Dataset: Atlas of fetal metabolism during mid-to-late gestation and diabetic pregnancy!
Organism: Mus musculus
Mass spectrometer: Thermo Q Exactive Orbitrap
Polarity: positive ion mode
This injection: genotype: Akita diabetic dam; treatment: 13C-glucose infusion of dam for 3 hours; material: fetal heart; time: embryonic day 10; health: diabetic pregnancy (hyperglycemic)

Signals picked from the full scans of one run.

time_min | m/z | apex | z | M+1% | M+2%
6.55 | 286.1137 | 8.5e4 | - | - | -
6.55 | 302.0990 | 8.3e4 | - | - | -
6.55 | 212.1785 | 7.2e4 | - | - | -
6.55 | 89.0349 | 6.7e4 | - | - | -
6.55 | 184.0601 | 6.6e4 | - | - | -
6.55 | 212.1363 | 5.6e4 | - | - | -
6.55 | 155.0100 | 5.3e4 | - | - | -
6.55 | 162.0588 | 5.2e4 | - | - | -
6.55 | 266.1227 | 4.2e4 | - | - | -
6.55 | 277.0132 | 4.2e4 | - | - | -
6.55 | 269.0389 | 4.1e4 | - | - | -
6.55 | 235.0919 | 3.7e4 | - | - | -
6.55 | 230.1016 | 3.3e4 | - | - | -
6.55 | 141.9989 | 2.5e4 | - | - | -
6.55 | 141.0292 | 2.3e4 | - | - | -
6.60 | 212.0840 | 2.1e5 | - | - | -
6.60 | 408.1423 | 1.4e5 | 1 | 17 | -
6.60 | 149.1282 | 1.3e5 | - | - | -
6.60 | 79.2287 | 1.1e5 | - | - | -
6.60 | 79.0068 | 9.1e4 | - | - | -
6.60 | 79.4505 | 8.6e4 | - | - | -
6.60 | 212.1082 | 6.3e4 | - | - | -
6.60 | 157.0241 | 4.2e4 | - | - | -
6.60 | 344.0900 | 3.4e4 | - | - | -
6.60 | 169.0352 | 3.0e4 | - | - | -
6.60 | 262.1278 | 3.0e4 | - | - | -
6.60 | 435.0780 | 2.9e4 | - | - | -
6.60 | 387.1788 | 2.8e4 | - | - | -
6.60 | 214.0705 | 2.4e4 | - | - | -
6.60 | 171.1376 | 2.2e4 | - | - | -
6.60 | 349.0788 | 1.9e4 | - | - | -
6.60 | 123.0552 | 1.7e4 | - | - | -
6.60 | 332.1847 | 1.5e4 | - | - | -
6.66 | 189.1061 | 3.4e5 | - | - | -
6.66 | 200.1125 | 3.1e5 | 1 | 17 | 8
6.66 | 289.0480 | 2.5e5 | 1 | 15 | -
6.66 | 210.0758 | 1.6e5 | - | - | -
6.66 | 307.0585 | 1.2e5 | - | - | -
6.66 | 79.6725 | 9.2e4 | - | - | -
6.66 | 206.1327 | 9.0e4 | - | - | -
6.66 | 250.0671 | 8.9e4 | - | - | -
6.66 | 78.7849 | 8.8e4 | - | - | -
6.66 | 212.0684 | 7.8e4 | - | - | -
6.66 | 204.0976 | 6.5e4 | - | - | -
6.66 | 232.0595 | 5.3e4 | - | - | -
6.66 | 230.0415 | 4.4e4 | - | - | -
6.66 | 213.0152 | 4.2e4 | - | - | -
6.66 | 140.0452 | 3.8e4 | - | - | -
6.66 | 188.1029 | 3.5e4 | - | - | -
6.66 | 185.0555 | 3.3e4 | - | - | -
6.66 | 199.0052 | 2.8e4 | - | - | -
6.66 | 128.0565 | 2.7e4 | - | - | -
6.66 | 135.0745 | 2.6e4 | - | - | -
6.66 | 215.1021 | 2.6e4 | - | - | -
6.66 | 174.0759 | 2.4e4 | - | - | -
6.66 | 199.1688 | 2.3e4 | - | - | -
6.66 | 236.1121 | 2.0e4 | - | - | -
6.66 | 111.0806 | 1.8e4 | - | - | -
6.71 | 203.0910 | 1.1e5 | - | - | -
6.71 | 165.0754 | 1.1e5 | - | - | -
6.71 | 212.0137 | 8.4e4 | - | - | -
6.71 | 186.0962 | 6.5e4 | - | - | -
6.71 | 167.0700 | 6.1e4 | - | - | -
6.71 | 322.1059 | 4.2e4 | - | - | -
6.71 | 129.0545 | 3.9e4 | - | - | -
6.71 | 153.1383 | 3.6e4 | - | - | -
6.71 | 139.0751 | 3.6e4 | - | - | -
6.71 | 445.0405 | 3.3e4 | - | - | -
6.71 | 183.0432 | 2.7e4 | - | - | -
6.71 | 169.0734 | 2.5e4 | - | - | -
6.71 | 152.1277 | 1.9e4 | - | - | -
6.71 | 116.1434 | 1.8e4 | - | - | -
6.71 | 244.1901 | 1.7e4 | - | - | -
6.76 | 220.1174 | 1.7e5 | - | - | -
6.76 | 155.1539 | 1.4e5 | - | - | -
6.76 | 124.0869 | 1.1e5 | - | - | -
6.76 | 332.0744 | 3.9e4 | - | - | -
6.76 | 356.0900 | 3.9e4 | - | - | -
6.76 | 248.1121 | 3.0e4 | - | - | -
6.76 | 209.9869 | 3.0e4 | - | - | -
6.76 | 286.1389 | 2.5e4 | - | - | -
6.76 | 380.0955 | 2.5e4 | - | - | -
6.76 | 176.1278 | 2.4e4 | - | - | -
6.76 | 168.1227 | 1.9e4 | - | - | -
6.82 | 349.1166 | 1.9e5 | 1 | 13 | -
6.82 | 129.0406 | 8.0e4 | - | - | -
6.82 | 182.1900 | 7.6e4 | - | - | -
6.82 | 147.1489 | 5.4e4 | - | - | -
6.82 | 290.1531 | 4.9e4 | - | - | -
6.82 | 194.0093 | 3.9e4 | - | - | -
6.82 | 201.0155 | 3.4e4 | - | - | -
6.82 | 180.1591 | 2.4e4 | - | - | -
6.87 | 288.1377 | 2.0e5 | - | - | -
6.87 | 212.1761 | 1.1e5 | - | - | -
6.87 | 718.0205 | 6.3e4 | - | - | -
6.87 | 711.5679 | 5.7e4 | - | - | -
6.87 | 79.1178 | 4.1e4 | - | - | -
6.87 | 715.2852 | 2.9e4 | - | - | -
6.93 | 282.1176 | 2.9e5 | 1 | 32 | 24
6.93 | 220.0634 | 7.9e4 | - | - | -
6.93 | 229.1119 | 7.3e4 | - | - | -
6.93 | 714.9959 | 6.6e4 | - | - | -
6.93 | 712.8581 | 5.4e4 | - | - | -
6.93 | 285.1277 | 5.2e4 | - | - | -
6.93 | 710.8620 | 4.9e4 | - | - | -
6.93 | 714.8543 | 4.1e4 | - | - | -
6.93 | 666.0525 | 3.9e4 | - | - | -
6.93 | 224.0950 | 3.7e4 | - | - | -
6.93 | 312.5462 | 3.5e4 | - | - | -
6.93 | 713.2873 | 3.4e4 | - | - | -
6.93 | 711.2888 | 3.2e4 | - | - | -
6.93 | 716.8513 | 3.0e4 | - | - | -
6.93 | 196.0065 | 2.6e4 | - | - | -
6.93 | 231.1168 | 2.2e4 | - | - | -
6.93 | 177.7654 | 2.1e4 | - | - | -
6.99 | 287.0432 | 3.0e5 | - | - | -
6.99 | 550.0618 | 2.4e5 | - | - | -
6.99 | 288.2890 | 2.2e5 | 1 | 17 | -
6.99 | 609.0540 | 2.2e5 | 1 | 24 | 37
6.99 | 252.1072 | 2.0e5 | - | - | -
6.99 | 656.0677 | 1.6e5 | - | - | -
6.99 | 218.0443 | 1.4e5 | - | - | -
6.99 | 290.1339 | 1.3e5 | - | - | -
6.99 | 118.1227 | 1.1e5 | - | - | -
6.99 | 223.0917 | 1.1e5 | - | - | -
6.99 | 870.0783 | 1.1e5 | - | - | -
6.99 | 120.1005 | 9.9e4 | - | - | -
6.99 | 419.5506 | 9.2e4 | - | - | -
6.99 | 159.0510 | 9.1e4 | - | - | -
6.99 | 289.0403 | 8.9e4 | - | - | -
6.99 | 310.1124 | 8.8e4 | - | - | -
6.99 | 120.0606 | 8.6e4 | - | - | -
6.99 | 711.1185 | 8.0e4 | - | - | -
6.99 | 339.0471 | 7.5e4 | - | - | -
6.99 | 299.3049 | 7.0e4 | - | - | -
6.99 | 255.1174 | 7.0e4 | - | - | -
6.99 | 420.5493 | 6.9e4 | - | - | -
6.99 | 253.1106 | 6.8e4 | - | - | -
6.99 | 78.5633 | 6.6e4 | - | - | -
6.99 | 417.5537 | 6.1e4 | - | - | -
6.99 | 873.5726 | 6.0e4 | - | - | -
6.99 | 254.1140 | 5.6e4 | - | - | -
6.99 | 365.5494 | 5.6e4 | - | - | -
6.99 | 712.5652 | 5.2e4 | - | - | -
6.99 | 120.0318 | 5.1e4 | - | - | -
6.99 | 274.0912 | 5.0e4 | - | - | -
6.99 | 161.0918 | 5.0e4 | - | - | -
6.99 | 717.1101 | 4.6e4 | - | - | -
6.99 | 240.1170 | 4.6e4 | - | - | -
6.99 | 292.1019 | 4.5e4 | - | - | -
6.99 | 311.5477 | 4.2e4 | - | - | -
6.99 | 713.1486 | 4.2e4 | - | - | -
6.99 | 337.0501 | 4.2e4 | - | - | -
6.99 | 709.1345 | 3.8e4 | - | - | -
6.99 | 471.5557 | 3.6e4 | - | - | -
6.99 | 722.0143 | 3.6e4 | - | - | -
6.99 | 473.5527 | 3.6e4 | - | - | -
6.99 | 421.5481 | 3.4e4 | - | - | -
6.99 | 578.5599 | 3.0e4 | - | - | -
6.99 | 548.0608 | 2.9e4 | - | - | -
7.04 | 79.6727 | 3.5e5 | - | - | -
7.04 | 551.0602 | 3.4e5 | - | - | -
7.04 | 74.0606 | 3.2e5 | - | - | -
7.04 | 78.7852 | 3.2e5 | - | - | -
7.04 | 874.0711 | 3.1e5 | 1 | 78 | 54
7.04 | 660.0616 | 3.0e5 | - | - | -
7.04 | 116.0706 | 2.7e5 | - | - | -
7.04 | 283.0492 | 2.7e5 | - | - | -
7.04 | 555.0546 | 2.7e5 | - | - | -
7.04 | 658.0650 | 2.6e5 | - | - | -
7.04 | 391.0526 | 2.6e5 | - | - | -
7.04 | 503.0499 | 2.6e5 | - | - | -
7.04 | 873.0731 | 2.6e5 | - | - | -
7.04 | 393.0497 | 2.4e5 | - | - | -
7.04 | 872.0747 | 2.4e5 | - | - | -
7.04 | 442.0588 | 2.3e5 | - | - | -
7.04 | 662.0586 | 2.3e5 | - | - | -
7.04 | 603.0627 | 2.0e5 | - | - | -
7.04 | 450.0467 | 1.9e5 | - | - | -
7.04 | 495.0612 | 1.8e5 | - | - | -
7.04 | 556.0520 | 1.6e5 | 1 | 48 | -
7.04 | 871.0766 | 1.6e5 | - | - | -
7.04 | 181.0372 | 1.6e5 | - | - | -
7.04 | 79.8946 | 1.4e5 | - | - | -
7.04 | 664.0568 | 1.3e5 | - | - | -
7.04 | 604.0632 | 1.3e5 | - | - | -
7.04 | 395.0470 | 1.3e5 | - | - | -
7.04 | 447.0502 | 1.2e5 | - | - | -
7.04 | 389.0557 | 1.1e5 | - | - | -
7.04 | 344.0404 | 9.5e4 | - | - | -
7.04 | 418.5524 | 9.1e4 | - | - | -
7.04 | 713.5659 | 9.0e4 | - | - | -
7.04 | 505.0466 | 8.4e4 | - | - | -
7.04 | 121.0626 | 6.7e4 | - | - | -
7.04 | 725.0464 | 5.7e4 | - | - | -
7.04 | 553.5563 | 5.4e4 | - | - | -
7.04 | 549.0634 | 5.1e4 | - | - | -
7.04 | 720.0173 | 4.9e4 | - | - | -
7.04 | 739.5660 | 4.8e4 | - | - | -
7.04 | 341.0439 | 4.7e4 | - | - | -
